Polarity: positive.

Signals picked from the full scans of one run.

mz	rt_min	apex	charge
484.700	0.84	4.9e1	-
130.049	0.85	4.3e2	-
148.058	0.85	6.2e2	-
102.056	0.85	1.3e2	-
149.068	0.85	6.6e1	-
131.057	0.85	5.2e1	-
147.078	0.86	3.2e2	-
219.028	0.87	1.4e2	-
293.065	0.91	5.2e2	-
116.070	0.91	3.8e2	-
138.056	0.91	2.6e2	1
264.023	0.92	6.2e1	-
490.182	0.93	2.4e2	-
384.085	0.93	1.1e2	-
503.212	0.93	7.1e1	-
161.095	0.93	6.8e1	-
458.183	0.93	5.3e1	-
382.083	0.94	6.9e2	-
543.136	0.94	6.3e2	1
325.115	0.94	4.8e2	-
335.067	0.94	4.7e2	-
723.198	0.94	2.8e2	-
343.128	0.94	2.6e2	-
127.040	0.94	2.5e2	1
145.053	0.94	1.4e2	-
123.057	0.94	1.2e2	-
163.061	0.94	8.4e1	-
867.265	0.94	6.4e1	-
725.204	0.94	5.3e1	-
1189.416	0.94	5.1e1	-
738.154	0.95	1.3e2	-
325.042	0.95	1.3e2	-
261.041	0.95	8.4e1	-
706.181	0.95	6.6e1	-
136.065	0.95	4.9e1	-
348.071	0.96	7.2e2	1
484.118	0.96	1.7e2	-
514.132	0.96	9.1e1	-
576.105	0.96	7.6e1	1
476.169	0.96	6.9e1	-
366.113	0.96	4.8e1	-
263.019	0.96	4.4e2	-
247.048	0.96	6.7e1	-
837.129	0.96	5.9e1	-
396.041	0.97	7.2e1	-
460.206	1.01	7.8e1	-
118.087	1.01	1.1e2	-
277.979	1.10	5.3e1	-
276.124	1.16	5.5e1	-
118.088	1.29	1.4e2	1
348.073	1.29	7.6e2	-
484.118	1.30	1.2e2	-
364.072	1.30	5.8e1	-
161.096	1.31	9.8e1	-
277.033	1.32	5.5e1	-
185.010	1.34	6.6e1	-
141.962	1.39	6.8e1	-
133.033	1.41	7.8e1	-
150.060	1.42	1.6e2	1
133.036	1.42	7.3e1	-
169.015	1.47	2.2e2	-
242.994	1.47	1.2e2	1
449.980	1.47	8.7e1	-
125.026	1.47	5.9e1	-
141.018	1.47	5.6e1	-
462.983	1.47	5.0e1	1
222.064	1.48	7.4e1	-
113.025	1.48	6.6e1	-
337.094	1.49	2.8e2	1
157.017	1.49	8.7e1	-
175.024	1.49	6.1e1	-
393.989	1.50	3.5e2	-
437.978	1.50	3.0e2	-
129.019	1.50	2.9e2	1
438.985	1.50	2.6e2	-
139.004	1.50	2.4e2	-
440.987	1.50	9.8e1	-
111.009	1.50	8.8e1	-
147.030	1.50	5.8e1	-
123.045	1.67	2.3e2	1
165.056	1.67	2.3e2	1
141.962	1.79	8.9e1	-
322.089	1.81	1.2e2	-
330.065	1.82	6.5e1	-
113.036	1.84	8.3e1	-
183.086	1.87	9.4e1	-
147.047	1.87	7.9e1	-
307.081	1.88	4.2e2	-
165.054	1.88	3.9e2	-
613.163	1.88	3.7e2	-
136.077	1.88	2.1e2	-
307.589	1.88	1.3e2	2
484.121	1.88	1.2e2	-
123.046	1.88	8.1e1	-
355.078	1.88	7.5e1	-
101.025	1.89	1.3e2	-
614.152	1.89	5.5e1	-
346.059	1.89	1.4e2	-
132.100	1.96	4.0e2	1
348.075	1.96	2.6e2	-
136.064	1.98	2.3e2	-
346.118	2.11	7.0e1	-
229.160	2.16	5.5e1	-
141.961	2.20	7.8e1	-
158.964	2.23	5.1e1	-
158.963	2.44	5.2e1	-
141.964	2.48	7.0e1	-
120.077	2.55	6.3e2	-
121.084	2.55	1.1e2	-
141.961	2.60	7.7e1	-
113.966	2.68	5.4e1	-
220.121	2.71	2.5e2	-
404.157	2.71	5.6e1	-
158.964	2.71	5.3e1	-
308.096	2.71	5.2e1	-
219.139	2.72	1.2e2	-
501.123	3.04	7.9e1	-
141.959	3.08	6.8e1	-
229.157	3.10	5.0e1	-
158.965	3.11	6.0e1	-
448.197	3.14	3.2e2	-
188.068	3.19	5.5e2	-
189.075	3.19	9.8e1	-
561.242	3.26	1.2e2	1
141.959	3.28	9.1e1	-
231.171	3.35	1.1e2	-
611.163	3.50	5.5e1	-
581.147	3.60	3.6e3	1
438.194	3.63	9.4e1	-
449.115	3.66	6.6e1	-
467.127	3.66	5.3e1	-
158.964	3.71	5.5e1	-
408.183	3.76	1.1e2	-
582.154	3.79	3.3e3	1
1741.434	3.79	1.6e2	-
1214.201	3.79	1.1e2	1
608.110	3.79	1.0e2	2
681.074	3.79	6.4e1	-
680.068	3.79	5.4e1	-
603.134	3.79	5.4e1	-
614.148	3.79	5.3e1	-
1161.293	3.80	2.6e2	1
580.145	3.80	1.9e2	-
563.142	3.80	1.5e2	-
634.064	3.80	7.2e1	1
607.610	3.80	7.1e1	-
579.140	3.81	1.3e2	-
406.172	3.81	5.1e1	-
408.180	3.84	1.3e2	-
422.164	3.86	7.8e1	-
565.152	3.88	2.9e3	1
547.149	3.89	6.0e1	-
611.146	3.92	6.5e3	-
449.109	3.92	1.8e2	-
1221.315	3.92	1.1e2	-
209.154	3.92	4.9e1	-
612.166	3.92	2.7e3	1
610.155	3.92	1.7e2	-
664.074	3.92	1.5e2	-
1274.234	3.92	7.8e1	1
727.208	3.97	6.3e1	-
595.172	3.98	8.6e1	-
158.964	3.99	5.6e1	-
652.821	4.02	6.2e1	-
547.145	4.05	2.3e2	-
1694.449	4.05	9.3e1	-
619.074	4.05	6.8e1	-
665.080	4.05	6.4e1	-
587.138	4.05	5.8e1	-
592.111	4.05	5.7e1	-
664.075	4.05	5.7e1	-
566.158	4.06	3.3e3	1
957.137	4.07	9.1e1	-
956.131	4.07	8.4e1	-
340.075	4.08	6.6e2	-
730.042	4.08	1.4e2	-
437.993	4.08	1.1e2	-
611.164	4.09	1.2e2	-
434.023	4.09	7.5e1	-
449.105	4.11	1.6e3	-
450.114	4.11	4.5e2	1
774.199	4.14	5.0e1	-
565.152	4.15	3.5e3	1
595.167	4.21	9.8e2	-
597.174	4.21	9.0e1	-
113.968	4.22	5.1e1	-
236.183	4.25	2.7e2	-
595.162	4.27	4.4e3	1
433.116	4.28	1.5e2	1
648.070	4.28	1.3e2	-
1242.236	4.28	6.3e1	1
648.084	4.29	1.2e2	-
480.228	4.33	3.1e2	1
141.963	4.36	8.0e1	-
179.072	4.38	7.7e1	-
811.113	4.38	5.5e1	-
757.199	4.39	4.9e3	1
787.210	4.41	5.0e3	1
625.172	4.41	4.9e3	1
482.243	4.41	2.8e2	-
678.086	4.41	9.9e1	-
840.109	4.41	5.3e1	-
679.098	4.42	7.4e1	-
535.148	4.44	3.1e2	-
480.224	4.45	3.0e2	1
535.144	4.45	2.5e2	-
482.240	4.50	1.7e2	1
683.148	4.52	3.7e2	1
596.175	4.53	4.8e1	-
433.115	4.55	2.2e2	-
757.201	4.57	9.9e1	-
113.966	4.63	6.0e1	-
339.072	4.63	2.8e2	-
593.154	4.64	9.8e1	1
669.166	4.64	6.6e1	-
503.192	4.65	3.6e2	1
311.133	4.65	1.2e2	-
538.234	4.65	7.6e1	-
323.135	4.65	6.1e1	-
757.200	4.66	2.7e2	1
520.201	4.66	7.3e1	1
787.212	4.67	1.1e2	-
147.045	4.68	1.8e2	-
331.159	4.68	7.9e1	-
463.127	4.71	1.6e2	-
449.110	4.73	2.4e2	-
339.073	4.74	1.0e2	-
479.116	4.76	7.5e1	-
321.061	4.77	1.2e2	-
113.965	4.78	6.0e1	-
147.046	4.84	7.4e1	-
854.142	4.84	5.9e1	-
801.226	4.85	4.9e3	1
331.085	4.85	4.2e2	-
177.058	4.85	6.2e1	-
805.233	4.85	5.6e1	-
741.203	4.86	2.1e3	1
493.136	4.86	5.4e2	1
771.213	4.87	6.0e3	1
825.132	4.87	8.1e1	-
824.129	4.87	6.9e1	-
385.132	4.90	7.8e1	-
655.189	4.90	3.2e2	-
347.077	4.90	8.3e1	-
515.156	4.95	1.6e2	-
671.185	4.99	6.0e1	-
639.193	5.03	9.7e2	1
594.270	5.03	4.9e1	-
609.189	5.07	5.5e1	-
347.079	5.08	5.4e1	-
577.161	5.09	3.3e2	1
625.179	5.11	2.6e2	1
741.209	5.12	2.2e2	1
317.033	5.12	5.3e1	-
801.235	5.14	8.2e1	-
771.214	5.16	2.2e2	-
353.092	5.23	2.5e2	-
859.194	5.25	1.5e2	1
592.060	5.29	5.7e1	-
493.125	5.29	3.7e3	1
985.263	5.29	8.7e2	1
495.144	5.29	4.0e2	-
588.084	5.29	9.8e1	-
492.130	5.29	8.7e1	-
1038.170	5.29	8.4e1	1
214.183	5.31	8.4e1	-
463.126	5.32	2.3e2	-
158.964	5.47	7.6e1	-
493.137	5.51	3.7e2	1
689.209	5.53	5.4e2	1
719.223	5.53	4.6e2	1
515.160	5.53	1.5e2	-
745.215	5.53	5.2e1	-
719.217	5.54	3.9e2	1
719.220	5.64	8.2e1	-
801.226	5.67	1.5e2	1
689.210	5.72	5.4e2	1
158.964	5.73	7.7e1	-
411.041	5.78	3.1e2	1
579.141	5.80	8.2e1	-
113.966	5.96	8.0e1	-
699.194	6.04	7.7e1	1
689.220	6.11	6.0e1	-
158.965	6.23	9.1e1	1
113.967	6.33	8.1e1	-
130.968	6.38	5.0e1	-
558.178	6.38	9.0e1	-
801.228	6.38	5.0e1	-
761.234	6.41	5.6e2	1
557.168	6.41	2.6e2	1
796.270	6.41	1.2e2	-
873.190	6.41	5.4e1	-
130.969	6.47	5.1e1	-
141.961	6.69	1.1e2	-
128.954	6.82	5.2e1	-
130.970	7.04	5.1e1	-
113.966	7.06	7.9e1	-
527.162	7.07	1.1e2	1
141.963	7.07	1.0e2	-
331.084	7.09	2.2e2	-
364.138	7.12	1.4e2	-
351.220	7.12	9.5e1	-
195.140	7.12	8.4e1	1
383.156	7.12	5.8e1	-
275.204	7.13	2.8e2	1
266.066	7.18	4.9e1	-
293.216	7.19	1.7e2	-
710.371	7.20	1.0e2	-
276.206	7.20	6.4e1	-
527.159	7.34	6.6e1	-
113.969	7.41	6.3e1	-
113.966	7.47	8.3e1	-
714.399	7.53	8.2e1	-
266.067	7.53	5.9e1	-
295.232	7.54	1.6e2	-
195.141	7.54	9.1e1	-
714.409	7.54	6.8e1	-
307.094	7.55	6.1e1	-
366.154	7.55	5.6e1	-
385.170	7.58	5.3e1	-
599.330	7.64	6.6e1	-
353.233	7.64	6.4e1	-
179.144	7.64	2.1e2	1
197.154	7.64	6.8e1	-
161.134	7.65	1.7e2	1
598.322	7.66	1.0e2	-
195.139	7.66	9.3e1	-
269.085	7.66	7.3e1	-
158.962	7.67	7.1e1	-
279.095	7.69	7.3e1	-
269.091	7.70	6.4e1	-
238.069	7.72	8.6e1	-
482.240	7.75	8.0e1	1
197.159	7.75	5.6e1	-
141.961	7.81	1.3e2	-
549.311	7.88	1.2e2	-
567.320	7.90	5.5e1	1
567.313	8.03	5.9e1	-
130.968	8.11	5.4e1	-
128.954	8.13	4.9e1	-
158.964	8.13	9.7e1	-
130.969	8.30	5.2e1	-
141.961	8.31	1.2e2	-
158.964	8.42	1.0e2	-
113.966	8.50	7.5e1	-
130.967	8.56	4.9e1	-
130.969	8.68	5.2e1	-
186.963	8.89	4.8e1	-
387.182	9.01	4.5e2	1
418.227	9.01	1.1e2	-
105.071	9.01	6.9e1	-
418.229	9.01	1.1e2	-
409.166	9.01	6.3e1	-
474.255	9.02	5.4e1	-
432.239	9.06	1.2e2	1
113.964	9.18	6.0e1	-
432.241	9.24	1.3e2	-
388.186	9.24	1.1e2	-
141.961	9.60	1.2e2	-
158.961	10.03	7.3e1	-
158.964	10.07	7.8e1	-
113.966	10.15	7.2e1	-
476.281	10.30	6.2e1	-
519.329	10.38	8.7e1	-
694.403	10.45	6.7e1	1
353.270	10.46	1.3e2	-
519.334	10.48	5.3e1	-
353.274	10.49	1.3e2	-
476.278	10.54	8.9e1	-
518.326	10.60	3.0e2	1
158.962	10.62	6.5e1	-
141.962	10.75	1.0e2	-
518.330	10.85	7.7e1	1
277.221	10.87	1.5e2	-
113.966	10.91	6.8e1	-
487.251	11.05	5.2e1	-
333.246	11.06	2.3e2	1
478.294	11.12	1.8e2	-
479.290	11.13	5.2e1	-
333.243	11.15	1.6e2	-
520.341	11.17	5.5e2	1
579.289	11.23	8.3e1	-
333.245	11.24	1.5e2	-
158.963	11.24	5.7e1	-
353.272	11.26	5.6e1	-
334.251	11.30	5.0e1	-
505.259	11.31	5.4e1	-
478.296	11.37	2.0e2	1
522.310	11.43	7.8e1	-
487.249	11.43	7.2e1	1
335.263	11.45	8.4e1	1
522.289	11.48	5.5e1	-
579.287	11.49	7.8e1	1
353.273	11.51	9.2e1	-
158.966	11.53	5.1e1	-
335.268	11.61	5.2e1	-
279.238	11.69	5.0e1	1
484.392	11.96	6.7e1	-
380.332	11.97	5.0e1	-
445.320	11.97	4.8e1	-
